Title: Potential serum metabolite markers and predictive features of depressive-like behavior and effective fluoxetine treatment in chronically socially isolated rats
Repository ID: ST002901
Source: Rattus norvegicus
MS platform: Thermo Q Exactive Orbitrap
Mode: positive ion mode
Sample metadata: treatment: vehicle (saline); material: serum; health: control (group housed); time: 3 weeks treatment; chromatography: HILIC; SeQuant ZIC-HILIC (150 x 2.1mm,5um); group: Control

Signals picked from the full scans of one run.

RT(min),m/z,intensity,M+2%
17.29,138.0911,6.5e4,-
17.29,142.0860,5.9e4,-
17.29,201.0716,5.0e4,-
17.29,128.1431,4.8e4,-
17.29,75.0633,3.3e4,-
17.29,160.0754,3.2e4,-
17.29,92.1101,3.0e4,-
17.29,214.2524,2.9e4,-
17.29,75.0570,2.7e4,-
17.29,80.0368,2.3e4,-
17.29,139.1227,2.3e4,-
17.29,75.0552,2.2e4,-
17.29,255.0030,2.0e4,-
17.34,177.0607,6.4e5,-
17.34,331.1318,1.3e5,-
17.34,60.0810,8.4e4,-
17.34,157.0970,6.7e4,-
17.34,341.0871,6.0e4,-
17.34,211.1409,5.9e4,-
17.34,228.1700,5.8e4,-
17.34,154.0496,4.1e4,-
17.34,139.0864,3.7e4,-
17.34,242.1022,3.7e4,-
17.34,163.1154,3.5e4,-
17.34,172.0964,3.2e4,-
17.34,62.0431,2.8e4,-
17.34,182.0811,2.3e4,-
17.34,201.1229,2.0e4,-
17.39,244.1286,7.0e5,-
17.39,299.1821,2.9e4,-
17.45,90.0548,1.4e6,-
17.45,74.0600,7.7e5,-
17.45,130.1588,5.2e5,-
17.45,153.1132,4.5e5,-
17.45,150.0581,1.3e5,-
17.45,164.0916,6.7e4,-
17.45,129.0738,6.7e4,-
17.45,124.0998,6.2e4,-
17.45,156.0419,3.7e4,-
17.45,81.0421,3.4e4,-
